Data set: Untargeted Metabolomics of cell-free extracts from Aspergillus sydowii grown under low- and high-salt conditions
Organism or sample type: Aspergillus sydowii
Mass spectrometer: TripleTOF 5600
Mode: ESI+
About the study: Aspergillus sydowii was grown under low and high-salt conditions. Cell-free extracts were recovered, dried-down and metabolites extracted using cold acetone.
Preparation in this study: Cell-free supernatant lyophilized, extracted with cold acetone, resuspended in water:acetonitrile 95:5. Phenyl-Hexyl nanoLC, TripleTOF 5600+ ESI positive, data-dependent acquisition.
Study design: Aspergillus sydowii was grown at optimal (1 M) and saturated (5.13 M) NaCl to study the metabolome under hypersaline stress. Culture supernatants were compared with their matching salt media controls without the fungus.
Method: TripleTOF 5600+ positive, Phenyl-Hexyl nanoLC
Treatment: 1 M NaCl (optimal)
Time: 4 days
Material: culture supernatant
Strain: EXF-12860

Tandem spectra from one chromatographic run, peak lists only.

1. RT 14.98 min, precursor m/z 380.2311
big peaks [over 50%] at m/z 202.108 243.144.
mid-size peaks [15 to 50%] at m/z 123.115 143.094 245.150 257.158 284.186 324.227 371.219 380.232.

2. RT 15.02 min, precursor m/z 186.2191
big peaks [over 50%] at m/z 57.074 71.088 85.104 99.119 113.132 169.198.
mid-size peaks [15 to 50%] at m/z 169.123.
small peaks [up to 15%] at m/z 133.098 133.113 151.110.

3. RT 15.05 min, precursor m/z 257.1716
big peaks [over 50%] at m/z 221.151 239.164.
mid-size peaks [15 to 50%] at m/z 193.162.
small peaks [up to 15%] at m/z 113.060 161.134 175.147 179.142 185.130 239.108 257.168.

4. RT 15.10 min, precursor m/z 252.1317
big peaks [over 50%] at m/z 206.127.
mid-size peaks [15 to 50%] at m/z 234.128.
small peaks [up to 15%] at m/z 138.066 150.062 150.071 188.011 224.090 234.010 234.146 235.175.

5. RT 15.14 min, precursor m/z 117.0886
big peaks [over 50%] at m/z 59.053.
small peaks [up to 15%] at m/z 59.012 71.054 75.048.

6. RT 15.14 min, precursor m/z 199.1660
big peaks [over 50%] at m/z 111.116.
mid-size peaks [15 to 50%] at m/z 69.072 129.027 157.057.
small peaks [up to 15%] at m/z 111.045 153.051 157.975 158.054 169.084 181.134.

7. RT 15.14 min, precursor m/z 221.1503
big peaks [over 50%] at m/z 221.152.
mid-size peaks [15 to 50%] at m/z 193.160.
small peaks [up to 15%] at m/z 137.100 153.096 165.093 175.111 175.152 203.083 203.145 206.160.

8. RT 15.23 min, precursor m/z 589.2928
big peaks [over 50%] at m/z 375.176 589.293.
mid-size peaks [15 to 50%] at m/z 216.122.
small peaks [up to 15%] at m/z 123.116 202.108 255.154 328.170 328.188 335.141 401.187.

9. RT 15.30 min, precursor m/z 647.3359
big peaks [over 50%] at m/z 647.338.
mid-size peaks [15 to 50%] at m/z 433.219.
small peaks [up to 15%] at m/z 167.108 202.107 216.124 386.220 393.183 416.224 515.311 600.342.

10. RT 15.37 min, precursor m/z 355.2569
big peaks [over 50%] at m/z 355.261.
mid-size peaks [15 to 50%] at m/z 266.996.
small peaks [up to 15%] at m/z 73.048 202.108 281.055 284.994 294.245 309.087 319.231 337.251.

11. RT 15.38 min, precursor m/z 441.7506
big peaks [over 50%] at m/z 250.154 334.695 385.196.
mid-size peaks [15 to 50%] at m/z 123.116 143.095 184.136 202.105 216.119 396.140 441.753.

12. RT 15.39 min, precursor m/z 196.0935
big peaks [over 50%] at m/z 150.092 168.101.
mid-size peaks [15 to 50%] at m/z 122.096 132.079 178.085 196.096.
small peaks [up to 15%] at m/z 94.062 136.122 152.999 154.968.

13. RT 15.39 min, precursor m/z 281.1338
big peaks [over 50%] at m/z 135.080 281.136.
mid-size peaks [15 to 50%] at m/z 133.084 149.021 151.027 189.984 207.143 253.151 263.116 263.155.

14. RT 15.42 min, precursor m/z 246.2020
big peaks [over 50%] at m/z 246.206.
mid-size peaks [15 to 50%] at m/z 185.154.
small peaks [up to 15%] at m/z 88.076 153.095 161.059 172.098 188.036 200.103 200.139 228.098.

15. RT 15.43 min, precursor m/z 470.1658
big peaks [over 50%] at m/z 240.109 470.172.
mid-size peaks [15 to 50%] at m/z 213.056 215.129 435.258.
small peaks [up to 15%] at m/z 149.092 212.116 303.185 391.229 453.263.

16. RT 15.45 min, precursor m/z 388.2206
big peaks [over 50%] at m/z 273.160 275.142 355.068.
mid-size peaks [15 to 50%] at m/z 202.107 245.165 266.998.
small peaks [up to 15%] at m/z 316.186 370.222 371.099 371.254.

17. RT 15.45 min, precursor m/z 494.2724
big peaks [over 50%] at m/z 423.238.
mid-size peaks [15 to 50%] at m/z 378.186.
small peaks [up to 15%] at m/z 129.109 156.148 174.165 181.095 293.133 321.105 366.186 449.235.

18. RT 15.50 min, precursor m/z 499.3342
big peaks [over 50%] at m/z 499.334.
mid-size peaks [15 to 50%] at m/z 399.248 481.215.
small peaks [up to 15%] at m/z 184.168 202.106 309.114 399.222.

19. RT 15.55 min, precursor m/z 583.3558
big peaks [over 50%] at m/z 583.361.
mid-size peaks [15 to 50%] at m/z 216.122 369.241.
small peaks [up to 15%] at m/z 123.116 168.137 286.156 286.176 298.197 451.300 451.321.

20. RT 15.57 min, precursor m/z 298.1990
big peaks [over 50%] at m/z 167.143 282.052 298.201.
small peaks [up to 15%] at m/z 109.102 132.069 149.128 202.104 266.022 280.197 281.056.

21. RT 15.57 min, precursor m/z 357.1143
big peaks [over 50%] at m/z 357.118.
small peaks [up to 15%] at m/z 115.038 191.127 198.184 202.110 237.110 266.998 268.993 339.127 339.187.

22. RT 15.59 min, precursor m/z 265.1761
big peaks [over 50%] at m/z 217.141 219.156 265.175.
mid-size peaks [15 to 50%] at m/z 175.112 179.054 205.068 245.172 247.116.
small peaks [up to 15%] at m/z 105.035 247.185.

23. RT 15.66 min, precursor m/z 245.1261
big peaks [over 50%] at m/z 131.082 139.109 157.036 157.997 158.975 167.090 199.014 199.136 203.076 227.165.

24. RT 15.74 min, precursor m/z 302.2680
big peaks [over 50%] at m/z 302.269.
mid-size peaks [15 to 50%] at m/z 240.195 257.223.
small peaks [up to 15%] at m/z 123.117 202.108 222.187 243.142 246.242 284.169 284.248.

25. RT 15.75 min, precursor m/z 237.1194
big peaks [over 50%] at m/z 191.116.
mid-size peaks [15 to 50%] at m/z 177.129 219.152.
small peaks [up to 15%] at m/z 123.004 123.058 149.028 179.060 217.135 219.067 219.095.

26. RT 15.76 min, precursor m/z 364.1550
big peaks [over 50%] at m/z 347.227.
mid-size peaks [15 to 50%] at m/z 202.100 292.272 310.283 346.169.
small peaks [up to 15%] at m/z 123.116 127.045 141.055 167.105 219.173.

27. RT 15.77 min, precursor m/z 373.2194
big peaks [over 50%] at m/z 357.065.
mid-size peaks [15 to 50%] at m/z 268.996.
small peaks [up to 15%] at m/z 73.048 266.997 268.000 283.048 287.009 337.252 355.070 373.222.

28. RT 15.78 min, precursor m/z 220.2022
big peaks [over 50%] at m/z 220.204.
mid-size peaks [15 to 50%] at m/z 205.160.
small peaks [up to 15%] at m/z 122.097 136.124 150.123 174.124 185.115 202.118 204.143 218.144.

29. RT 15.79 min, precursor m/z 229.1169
big peaks [over 50%] at m/z 193.118 211.129.
mid-size peaks [15 to 50%] at m/z 129.055 141.086 141.959 155.108 182.963 187.981 201.065 211.071.

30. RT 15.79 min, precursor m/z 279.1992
big peaks [over 50%] at m/z 149.022.
mid-size peaks [15 to 50%] at m/z 279.202.
small peaks [up to 15%] at m/z 57.072 121.035 179.045 201.047 205.086 221.154 261.145.

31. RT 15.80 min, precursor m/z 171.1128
big peaks [over 50%] at m/z 129.070 171.117.
small peaks [up to 15%] at m/z 107.093 125.138 128.061 135.115 143.084 143.094 153.092 153.126.

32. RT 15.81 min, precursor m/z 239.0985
big peaks [over 50%] at m/z 193.097 221.155.
mid-size peaks [15 to 50%] at m/z 193.046.
small peaks [up to 15%] at m/z 165.015 197.073 197.928 203.143 221.083 221.113 221.201.

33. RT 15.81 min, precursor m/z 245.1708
big peaks [over 50%] at m/z 227.164.
mid-size peaks [15 to 50%] at m/z 135.116 153.126.
small peaks [up to 15%] at m/z 157.034 157.120 163.117 181.121 199.136 204.004 245.173.

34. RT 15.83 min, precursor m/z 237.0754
big peaks [over 50%] at m/z 217.140 219.155.
mid-size peaks [15 to 50%] at m/z 149.021 177.125 191.120 219.081.
small peaks [up to 15%] at m/z 89.060 121.003 123.003 195.102.

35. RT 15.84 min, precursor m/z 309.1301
big peaks [over 50%] at m/z 149.023 221.156 291.126.
mid-size peaks [15 to 50%] at m/z 202.105 217.079 235.058 263.122 273.266 291.196 291.266.

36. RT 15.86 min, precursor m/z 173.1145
big peaks [over 50%] at m/z 155.105.
small peaks [up to 15%] at m/z 84.960 95.085 109.100 119.087 127.020 128.952 137.094 155.077 173.113.

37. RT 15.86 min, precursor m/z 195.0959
big peaks [over 50%] at m/z 195.098.
mid-size peaks [15 to 50%] at m/z 149.022 149.054 153.052 177.164.
small peaks [up to 15%] at m/z 135.115 167.070 177.069 177.092 177.127.

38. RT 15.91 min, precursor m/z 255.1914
big peaks [over 50%] at m/z 237.183 255.192.
mid-size peaks [15 to 50%] at m/z 149.130 219.175.
small peaks [up to 15%] at m/z 147.109 151.114 191.184 196.145 219.142 238.153.

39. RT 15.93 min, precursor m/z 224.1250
big peaks [over 50%] at m/z 178.122 196.135 224.125.
mid-size peaks [15 to 50%] at m/z 182.960 208.032.
small peaks [up to 15%] at m/z 138.971 164.107 178.064 183.002 188.010.

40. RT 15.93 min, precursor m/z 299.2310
big peaks [over 50%] at m/z 283.048 299.233.
mid-size peaks [15 to 50%] at m/z 205.128 253.197 255.213.
small peaks [up to 15%] at m/z 243.061 243.139 281.152 281.192 281.214.

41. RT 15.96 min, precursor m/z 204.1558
big peaks [over 50%] at m/z 158.972.
mid-size peaks [15 to 50%] at m/z 145.964 158.001 169.122 186.122.
small peaks [up to 15%] at m/z 102.948 130.978 157.968 162.969 187.128.

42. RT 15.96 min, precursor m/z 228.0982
big peaks [over 50%] at m/z 182.098.
mid-size peaks [15 to 50%] at m/z 186.990.
small peaks [up to 15%] at m/z 141.956 165.067 175.149 180.083 182.154 183.077 187.027 210.153.

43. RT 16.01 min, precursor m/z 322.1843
big peaks [over 50%] at m/z 234.018 304.158.
mid-size peaks [15 to 50%] at m/z 157.047 160.989 172.113 188.015 188.985 218.991 277.126 304.196.

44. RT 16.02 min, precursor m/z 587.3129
big peaks [over 50%] at m/z 587.314.
mid-size peaks [15 to 50%] at m/z 216.123 373.195.
small peaks [up to 15%] at m/z 123.113 159.065 202.105 242.141 326.189 399.219 540.318.

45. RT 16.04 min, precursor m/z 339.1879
big peaks [over 50%] at m/z 293.186 339.192.
mid-size peaks [15 to 50%] at m/z 180.103 265.192.
small peaks [up to 15%] at m/z 182.118 194.120 208.095 221.077 293.107 303.224.

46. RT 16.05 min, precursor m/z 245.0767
big peaks [over 50%] at m/z 245.080.
mid-size peaks [15 to 50%] at m/z 199.074.
small peaks [up to 15%] at m/z 157.034 157.058 171.084 187.029 204.006 216.089 217.087 227.104.

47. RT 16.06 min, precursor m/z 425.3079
big peaks [over 50%] at m/z 59.052 117.091 175.132.
mid-size peaks [15 to 50%] at m/z 143.092 233.179 251.189 367.290 389.313 407.251 407.314.

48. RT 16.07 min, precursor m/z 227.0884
big peaks [over 50%] at m/z 227.091.
mid-size peaks [15 to 50%] at m/z 83.051.
small peaks [up to 15%] at m/z 55.020 125.058 125.073 139.088 153.132 169.030 209.074 209.157.

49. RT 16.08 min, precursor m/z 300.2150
big peaks [over 50%] at m/z 228.093.
mid-size peaks [15 to 50%] at m/z 143.092 202.104 227.092 249.128 265.175 282.068 282.105 284.048.
small peaks [up to 15%] at m/z 207.090.

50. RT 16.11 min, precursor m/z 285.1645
big peaks [over 50%] at m/z 231.141 249.149.
mid-size peaks [15 to 50%] at m/z 203.144 221.150.
small peaks [up to 15%] at m/z 135.073 181.085 185.129 202.118 239.085 267.198.

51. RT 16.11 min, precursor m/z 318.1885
big peaks [over 50%] at m/z 157.082 301.168.
mid-size peaks [15 to 50%] at m/z 97.062 143.095 202.112 272.129 272.264 283.169 300.159 301.159.

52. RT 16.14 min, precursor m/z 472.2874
big peaks [over 50%] at m/z 472.291.
mid-size peaks [15 to 50%] at m/z 216.123 258.171.
small peaks [up to 15%] at m/z 123.115 159.064 176.092 201.114 242.145 284.187 298.200.

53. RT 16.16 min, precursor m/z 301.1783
big peaks [over 50%] at m/z 198.149 202.105 283.241.
mid-size peaks [15 to 50%] at m/z 123.116 124.117 143.092 216.118 243.145 250.153 301.175.

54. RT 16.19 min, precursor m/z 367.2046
big peaks [over 50%] at m/z 367.204.
mid-size peaks [15 to 50%] at m/z 285.194 331.194.
small peaks [up to 15%] at m/z 159.119 184.134 200.093 202.102 321.148 331.242 349.268.

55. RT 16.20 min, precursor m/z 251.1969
big peaks [over 50%] at m/z 233.133.
mid-size peaks [15 to 50%] at m/z 233.187 251.198.
small peaks [up to 15%] at m/z 75.027 135.079 139.038 166.087 167.088 191.145 205.193.

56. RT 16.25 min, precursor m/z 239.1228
big peaks [over 50%] at m/z 239.125.
small peaks [up to 15%] at m/z 151.075 153.993 155.068 165.014 171.025 175.154 203.143 221.118 221.152.

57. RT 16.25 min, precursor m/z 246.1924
big peaks [over 50%] at m/z 228.185.
mid-size peaks [15 to 50%] at m/z 210.177.
small peaks [up to 15%] at m/z 180.175 182.182 200.190 208.171 211.141 226.179 229.171 246.196.

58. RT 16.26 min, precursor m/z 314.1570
big peaks [over 50%] at m/z 123.116 201.169 214.147 296.116.
mid-size peaks [15 to 50%] at m/z 192.055 200.157 200.165 214.159 279.157 314.154.

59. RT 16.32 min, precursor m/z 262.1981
big peaks [over 50%] at m/z 157.998 202.112 233.194 245.148.
mid-size peaks [15 to 50%] at m/z 145.962 173.957 204.006 220.154 242.166 245.123.

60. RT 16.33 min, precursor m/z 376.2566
big peaks [over 50%] at m/z 202.108 323.019 327.225 358.279.
mid-size peaks [15 to 50%] at m/z 169.157 284.190 288.061 335.136 358.231 360.057.

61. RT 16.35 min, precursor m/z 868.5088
big peaks [over 50%] at m/z 868.521.
mid-size peaks [15 to 50%] at m/z 216.122 453.294 499.302.
small peaks [up to 15%] at m/z 285.180 298.199 324.224 371.211 371.227 654.391.

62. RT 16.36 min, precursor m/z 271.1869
big peaks [over 50%] at m/z 225.161 271.189.
mid-size peaks [15 to 50%] at m/z 225.101 229.215.
small peaks [up to 15%] at m/z 157.098 179.144 183.117 207.089 229.088 253.178.

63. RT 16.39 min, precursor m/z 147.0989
big peaks [over 50%] at m/z 89.061.
mid-size peaks [15 to 50%] at m/z 61.031.
small peaks [up to 15%] at m/z 119.086.

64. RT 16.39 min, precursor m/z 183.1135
big peaks [over 50%] at m/z 141.067 183.115.
small peaks [up to 15%] at m/z 98.985 105.033 117.073 127.017 129.070 141.959 142.081 155.085.

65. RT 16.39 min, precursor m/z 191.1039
big peaks [over 50%] at m/z 191.104.
mid-size peaks [15 to 50%] at m/z 133.064 173.096.
small peaks [up to 15%] at m/z 91.054 105.029 121.066 131.057 131.082 145.103 173.136.

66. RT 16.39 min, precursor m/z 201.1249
big peaks [over 50%] at m/z 201.129.
mid-size peaks [15 to 50%] at m/z 143.084 183.115 184.073.
small peaks [up to 15%] at m/z 129.070 131.083 141.070 155.109 159.084 183.141.

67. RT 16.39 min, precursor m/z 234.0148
big peaks [over 50%] at m/z 188.984.
mid-size peaks [15 to 50%] at m/z 158.974 234.017.
small peaks [up to 15%] at m/z 75.028 130.078 160.954 160.989 188.012 217.110 218.991.

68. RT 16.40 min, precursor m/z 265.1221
big peaks [over 50%] at m/z 217.140 219.155.
mid-size peaks [15 to 50%] at m/z 175.114 245.172 247.125 247.184.
small peaks [up to 15%] at m/z 105.034 179.052 247.108 247.198.

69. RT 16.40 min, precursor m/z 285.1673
big peaks [over 50%] at m/z 239.086.
mid-size peaks [15 to 50%] at m/z 153.993 183.024 203.144 221.156 249.146.
small peaks [up to 15%] at m/z 171.025 185.129 231.145 267.083.

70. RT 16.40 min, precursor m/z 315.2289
big peaks [over 50%] at m/z 297.220 315.225.
mid-size peaks [15 to 50%] at m/z 223.148 269.148 279.200 282.049 297.140.
small peaks [up to 15%] at m/z 215.144 227.034 297.193.

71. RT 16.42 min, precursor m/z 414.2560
big peaks [over 50%] at m/z 172.134.
small peaks [up to 15%] at m/z 86.096 116.079 197.129 225.122 285.219 351.187 369.177 396.219 396.252.

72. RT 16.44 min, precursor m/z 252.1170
big peaks [over 50%] at m/z 252.120.
mid-size peaks [15 to 50%] at m/z 234.142.
small peaks [up to 15%] at m/z 75.028 76.028 139.038 158.978 188.014 209.074 209.090 224.173.

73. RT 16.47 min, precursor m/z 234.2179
big peaks [over 50%] at m/z 234.219.
mid-size peaks [15 to 50%] at m/z 188.984.
small peaks [up to 15%] at m/z 75.027 146.976 158.974 160.955 160.991 175.977 188.007 216.126.

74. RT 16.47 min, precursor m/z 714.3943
big peaks [over 50%] at m/z 349.146 367.153.
mid-size peaks [15 to 50%] at m/z 227.033 267.074 348.150 350.144 366.153 384.173 385.163 399.142.

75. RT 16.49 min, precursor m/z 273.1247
big peaks [over 50%] at m/z 273.128.
mid-size peaks [15 to 50%] at m/z 237.148 255.208.
small peaks [up to 15%] at m/z 149.130 155.076 202.097 219.136 227.027 237.130 255.156.

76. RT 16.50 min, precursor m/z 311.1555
big peaks [over 50%] at m/z 265.154.
mid-size peaks [15 to 50%] at m/z 166.086 248.118 293.152 293.211.
small peaks [up to 15%] at m/z 152.068 202.103 221.083 275.205 293.183.

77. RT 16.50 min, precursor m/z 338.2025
big peaks [over 50%] at m/z 123.121 184.136 202.110 216.124 246.136 250.152 265.161 267.165 274.845 275.191.

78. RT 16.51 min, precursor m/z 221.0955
big peaks [over 50%] at m/z 203.088 221.098.
mid-size peaks [15 to 50%] at m/z 165.090 175.152 193.157 201.073 203.142.
small peaks [up to 15%] at m/z 137.096 203.177 206.163.

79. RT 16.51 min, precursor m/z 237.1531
big peaks [over 50%] at m/z 217.139 219.152.
mid-size peaks [15 to 50%] at m/z 135.081 191.143.
small peaks [up to 15%] at m/z 163.084 173.132 177.126 193.085 195.096 219.097.

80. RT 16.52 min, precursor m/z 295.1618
big peaks [over 50%] at m/z 277.216.
mid-size peaks [15 to 50%] at m/z 221.165 259.205 267.166.
small peaks [up to 15%] at m/z 122.096 135.120 150.089 171.101 178.084 241.192.

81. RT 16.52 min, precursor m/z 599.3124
big peaks [over 50%] at m/z 385.195 599.314.
mid-size peaks [15 to 50%] at m/z 216.121.
small peaks [up to 15%] at m/z 123.117 202.112 242.137 298.193 338.195 345.163 411.222.

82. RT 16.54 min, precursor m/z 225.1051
big peaks [over 50%] at m/z 123.003 151.036 207.136 209.030.
mid-size peaks [15 to 50%] at m/z 169.087 179.026 179.069 179.134 183.096 197.139.

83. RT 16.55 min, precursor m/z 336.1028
big peaks [over 50%] at m/z 204.062.
mid-size peaks [15 to 50%] at m/z 248.065 318.209 336.106.
small peaks [up to 15%] at m/z 123.117 155.035 159.064 202.107 300.199 318.256.

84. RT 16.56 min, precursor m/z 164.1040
big peaks [over 50%] at m/z 164.107.
small peaks [up to 15%] at m/z 69.072 80.049 96.044 108.045 122.058 131.072 134.100 136.113 146.096.

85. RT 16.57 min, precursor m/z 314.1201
big peaks [over 50%] at m/z 182.081.
mid-size peaks [15 to 50%] at m/z 219.175 279.200 297.207.
small peaks [up to 15%] at m/z 136.075 182.115 261.183 261.201 279.157 296.221.

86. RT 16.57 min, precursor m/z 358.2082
big peaks [over 50%] at m/z 136.062 168.137 300.179 358.205.
mid-size peaks [15 to 50%] at m/z 123.116 242.076 246.138 258.152 300.195 340.278.

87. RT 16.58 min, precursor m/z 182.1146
big peaks [over 50%] at m/z 182.118.
mid-size peaks [15 to 50%] at m/z 136.112.
small peaks [up to 15%] at m/z 80.054 126.051 126.063 140.962 149.966.

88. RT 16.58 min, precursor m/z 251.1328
big peaks [over 50%] at m/z 233.134.
small peaks [up to 15%] at m/z 75.027 129.074 139.038 149.024 177.053 187.109 205.032 205.120 209.077.

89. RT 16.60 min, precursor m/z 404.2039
big peaks [over 50%] at m/z 91.054 147.067 359.150 359.168.
mid-size peaks [15 to 50%] at m/z 188.145 201.046 202.114 245.156 253.099 287.131.

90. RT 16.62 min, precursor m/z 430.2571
big peaks [over 50%] at m/z 412.283.
mid-size peaks [15 to 50%] at m/z 319.241 337.251.
small peaks [up to 15%] at m/z 158.080 199.148 209.133 213.162 227.143 227.176 241.192.

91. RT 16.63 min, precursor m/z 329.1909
big peaks [over 50%] at m/z 195.138 311.184.
mid-size peaks [15 to 50%] at m/z 255.161.
small peaks [up to 15%] at m/z 167.146 191.148 271.146 271.276 275.205 283.104 293.221.

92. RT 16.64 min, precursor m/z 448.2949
big peaks [over 50%] at m/z 448.290.
mid-size peaks [15 to 50%] at m/z 136.061 412.286.
small peaks [up to 15%] at m/z 158.084 227.144 295.212 319.240 337.251 430.272 430.292.

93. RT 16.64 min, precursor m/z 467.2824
big peaks [over 50%] at m/z 413.288.
mid-size peaks [15 to 50%] at m/z 338.259 431.299.
small peaks [up to 15%] at m/z 210.132 214.168 228.142 228.183 320.246 337.254 449.308.

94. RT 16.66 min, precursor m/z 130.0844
big peaks [over 50%] at m/z 89.061.
mid-size peaks [15 to 50%] at m/z 61.030.
small peaks [up to 15%] at m/z 88.952.

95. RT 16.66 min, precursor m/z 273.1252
big peaks [over 50%] at m/z 255.210.
mid-size peaks [15 to 50%] at m/z 273.128.
small peaks [up to 15%] at m/z 135.115 145.100 147.117 159.115 161.132 173.133 199.147 213.165.

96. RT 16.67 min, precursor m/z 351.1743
big peaks [over 50%] at m/z 315.201 334.156.
mid-size peaks [15 to 50%] at m/z 121.033 167.074 263.202.

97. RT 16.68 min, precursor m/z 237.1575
big peaks [over 50%] at m/z 237.158.
small peaks [up to 15%] at m/z 151.042 177.124 181.096 191.043 191.152 195.093 217.143 219.095 219.156.

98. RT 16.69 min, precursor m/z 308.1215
big peaks [over 50%] at m/z 179.105.
mid-size peaks [15 to 50%] at m/z 137.059.
small peaks [up to 15%] at m/z 123.044 151.109 201.140 220.166 252.042 252.062 262.172 266.201.

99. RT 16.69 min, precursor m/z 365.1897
big peaks [over 50%] at m/z 198.111.
mid-size peaks [15 to 50%] at m/z 151.113 365.194.
small peaks [up to 15%] at m/z 123.115 133.049 150.101 167.098 202.107 329.215 347.199.

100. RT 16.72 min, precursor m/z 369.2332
big peaks [over 50%] at m/z 369.231.
mid-size peaks [15 to 50%] at m/z 351.230.
small peaks [up to 15%] at m/z 193.137 281.053 287.070 287.083 315.237 323.081 323.233 333.215.
